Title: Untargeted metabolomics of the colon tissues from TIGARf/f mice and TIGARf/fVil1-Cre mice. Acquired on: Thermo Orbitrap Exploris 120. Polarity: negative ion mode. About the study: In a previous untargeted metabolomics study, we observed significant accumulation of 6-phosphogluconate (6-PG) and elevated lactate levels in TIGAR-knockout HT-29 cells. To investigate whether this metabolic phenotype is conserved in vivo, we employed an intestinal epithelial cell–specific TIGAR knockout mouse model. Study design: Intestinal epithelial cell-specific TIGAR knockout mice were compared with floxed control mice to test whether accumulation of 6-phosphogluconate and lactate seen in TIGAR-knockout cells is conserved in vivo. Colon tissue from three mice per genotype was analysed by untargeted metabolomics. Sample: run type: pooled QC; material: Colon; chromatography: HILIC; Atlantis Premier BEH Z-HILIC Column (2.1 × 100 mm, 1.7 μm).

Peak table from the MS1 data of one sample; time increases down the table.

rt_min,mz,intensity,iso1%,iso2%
5.94,228.9690,2.4e4,-,-
5.95,120.0316,1.9e5,-,-
5.95,386.9423,2.8e4,-,-
5.95,826.5763,2.7e4,-,-
5.95,630.9599,2.4e4,-,-
5.96,126.9050,1.5e5,-,-
5.96,135.0312,4.8e4,-,-
5.97,85.0043,2.8e5,-,-
5.97,130.0874,1.6e5,-,-
5.97,111.0200,1.6e5,-,-
5.97,632.9518,3.3e4,-,-
5.97,93.0094,2.9e4,-,-
5.98,411.9905,2.5e4,-,-
5.98,507.0339,2.5e4,-,-
5.98,732.9801,2.4e4,-,-
5.98,116.0717,1.4e5,-,-
5.98,717.0051,3.3e4,-,-
5.98,708.0638,3.1e4,-,-
5.98,821.0031,2.3e4,-,-
5.99,230.5297,3.5e5,-,-
5.99,136.8917,1.2e5,-,-
5.99,402.9942,3.7e4,-,-
5.99,774.0217,4.0e4,-,-
5.99,1025.3413,2.6e4,-,-
5.99,297.2436,2.5e4,-,-
5.99,156.9443,2.2e4,-,-
6.00,179.0561,4.4e5,-,-
6.00,96.9696,1.6e5,-,-
6.00,126.9050,1.5e5,-,-
6.00,522.0043,3.7e4,-,-
6.00,265.9870,2.4e4,-,-
6.00,128.0354,4.7e5,-,-
6.00,111.0088,1.7e5,-,-
6.00,382.0999,8.3e4,-,-
6.00,610.0155,7.6e4,-,-
6.00,612.9900,2.8e4,-,-
6.00,552.0356,2.6e4,-,-
6.00,250.9760,2.6e4,-,-
6.00,114.9203,2.3e4,-,-
6.01,78.9590,2.1e5,-,-
6.01,208.5348,7.3e4,-,-
6.01,569.0264,4.8e4,-,-
6.01,591.0083,3.7e4,-,-
6.01,157.9707,3.6e4,-,-
6.01,625.9897,3.2e4,-,-
6.01,991.0892,2.7e4,-,-
6.01,856.0244,2.6e4,-,-
6.01,346.0552,3.6e4,-,-
6.01,500.0225,3.4e4,-,-
6.01,359.9531,2.6e4,-,-
6.01,174.9925,2.3e4,-,-
6.01,182.9641,2.3e4,-,-
6.02,604.0082,5.2e4,-,-
6.02,198.9756,2.7e4,-,-
6.02,448.0364,2.3e4,-,-
6.02,692.0187,6.2e4,32,-
6.02,826.4093,3.1e4,-,-
6.03,588.0338,9.5e4,25,-
6.03,231.0314,7.0e4,-,-
6.03,707.9927,2.9e4,-,-
6.03,484.0484,3.4e5,17,-
6.03,299.0062,4.0e4,-,-
6.03,295.0048,2.4e4,-,-
6.04,78.9590,2.2e5,-,-
6.04,506.0305,1.6e5,-,-
6.04,101.0608,1.4e5,-,-
6.04,168.0431,7.5e4,-,-
6.04,633.0354,5.2e4,-,-
6.04,992.2937,3.1e4,-,-
6.04,225.0041,4.8e4,-,-
6.04,754.9733,2.7e4,-,-
6.05,266.0895,2.5e5,-,-
6.05,79.9573,2.6e4,-,-
6.05,206.0683,2.4e4,-,-
6.05,236.9922,2.4e4,-,-
6.05,146.9698,2.3e4,-,-
6.05,135.0313,5.1e4,-,-
6.05,204.0000,2.6e4,-,-
6.06,96.9696,1.5e5,-,-
6.06,362.9811,3.4e4,-,-
6.06,464.0717,2.4e4,-,-
6.06,218.9422,2.3e4,-,-
6.07,114.0561,1.5e5,-,-
6.07,126.9050,1.5e5,-,-
6.07,511.9961,2.4e4,-,-
6.08,1024.8391,3.4e4,-,-
6.08,199.1704,2.5e4,-,-
6.08,650.9774,2.4e4,-,-
6.08,135.0312,5.0e4,-,-
6.08,495.9646,3.9e4,-,-
6.09,591.0245,3.1e4,-,-
6.09,219.9776,3.0e4,-,-
6.09,85.0043,2.1e5,-,-
6.09,286.9737,2.4e4,-,-
6.09,707.9198,2.8e4,-,-
6.10,128.0354,4.4e5,-,-
6.10,116.0717,1.4e5,-,-
6.10,200.9451,2.1e5,-,-
6.10,96.9696,1.4e5,-,-
6.10,203.9196,3.2e4,-,-
6.10,708.0637,3.1e4,-,-
6.11,258.9038,2.4e4,-,-
6.11,78.9590,1.6e5,-,-
6.11,135.0312,4.5e4,-,-
6.11,531.9314,2.8e4,-,-
6.11,121.0156,2.7e4,-,-
6.11,330.9967,2.6e4,-,-
6.11,109.0156,2.2e4,-,-
6.12,200.9451,2.2e5,-,-
6.12,120.0316,1.8e5,-,-
6.12,528.9568,6.3e4,-,-
6.12,367.9253,4.6e4,-,-
6.12,298.9222,3.3e4,-,-
6.12,424.8791,2.9e4,-,-
6.12,462.9281,2.7e4,-,-
6.12,486.9466,2.7e4,-,-
6.12,238.8914,2.3e4,-,-
6.12,364.9508,1.1e5,-,-
6.12,285.9228,8.8e4,-,-
6.12,118.9421,4.4e4,-,-
6.12,216.9094,3.6e4,-,-
6.12,322.9407,3.3e4,-,-
6.12,825.7414,3.2e4,-,-
6.12,692.9628,2.7e4,-,-
6.12,288.8973,2.6e4,-,-
6.13,282.9482,2.3e5,-,-
6.13,446.9540,7.5e4,-,-
6.13,98.9559,5.1e4,-,-
6.13,610.9597,4.6e4,-,-
6.13,304.9790,2.9e4,-,-
6.13,424.9595,2.4e4,-,-
6.13,345.8503,2.4e4,-,-
6.13,111.0088,1.8e5,-,-
6.13,126.9050,1.4e5,-,-
6.13,260.8733,9.7e4,-,-
6.13,342.8759,4.1e4,-,-
6.13,449.9284,3.0e4,-,-
6.13,240.9376,3.0e4,-,-
6.13,221.0307,2.8e4,-,-
6.13,260.9538,2.5e4,-,-
6.13,115.0037,2.8e5,-,-
6.13,181.9377,4.2e4,-,-
6.13,276.9316,3.2e4,-,-
6.13,751.0598,2.8e4,-,-
6.14,85.0043,1.9e5,-,-
6.14,773.0425,2.6e4,-,-
6.14,305.0688,3.4e4,-,-
6.15,111.0200,1.3e5,-,-
6.15,135.0313,6.0e4,-,-
6.15,825.9078,5.4e4,-,-
6.15,708.2065,3.9e4,-,-
6.15,124.0404,2.6e4,-,-
6.15,112.0153,2.3e4,-,-
6.16,126.9050,1.4e5,-,-
6.16,611.1463,6.1e4,23,-
6.17,154.9474,2.2e5,-,-
6.17,96.9696,1.3e5,-,-
6.17,591.0248,2.7e4,-,-
6.17,146.0347,2.6e4,-,-
6.18,85.0043,2.1e5,-,-
6.18,111.0088,2.0e5,-,-
6.18,826.7433,2.9e4,-,-
6.18,359.9532,2.5e4,-,-
6.18,250.1449,2.7e4,-,-
6.19,296.0082,2.3e4,-,-
6.19,991.4908,7.6e4,-,-
6.19,171.0663,2.4e4,-,-
6.20,154.9474,2.2e5,-,-
6.20,991.8917,9.1e4,-,-
6.20,991.0901,3.1e4,-,-
6.20,210.9723,2.4e4,-,-
6.20,114.0561,1.6e5,-,-
6.20,119.9470,1.0e5,-,-
6.20,236.9528,9.4e4,-,-
6.21,126.9050,1.4e5,-,-
6.21,96.9696,1.3e5,-,-
6.21,101.0608,1.2e5,-,-
6.21,259.0224,2.5e4,-,-
6.21,598.9537,2.3e4,-,-
6.21,144.0666,2.3e4,-,-
6.21,132.9002,2.9e4,-,-
6.21,243.0623,2.6e4,-,-
6.21,109.0156,2.5e4,-,-
6.22,825.9072,4.9e4,120,-
6.22,699.0536,2.3e4,-,-
6.22,686.0653,2.9e4,-,-
6.22,171.0775,2.4e4,-,-
6.23,381.0087,2.3e4,-,-
6.23,676.0784,7.8e4,-,-
6.24,426.0218,5.2e4,-,-
6.24,272.0888,4.3e4,-,-
6.24,655.0888,3.7e4,-,-
6.24,677.0705,3.5e4,-,-
6.24,539.9938,2.6e4,-,-
6.24,196.9101,2.6e4,-,-
6.24,182.9642,2.4e4,-,-
6.24,203.0231,1.1e5,-,-
6.24,708.0638,4.7e4,-,-
6.24,665.0486,3.5e4,-,-
6.24,110.0248,2.2e4,-,-
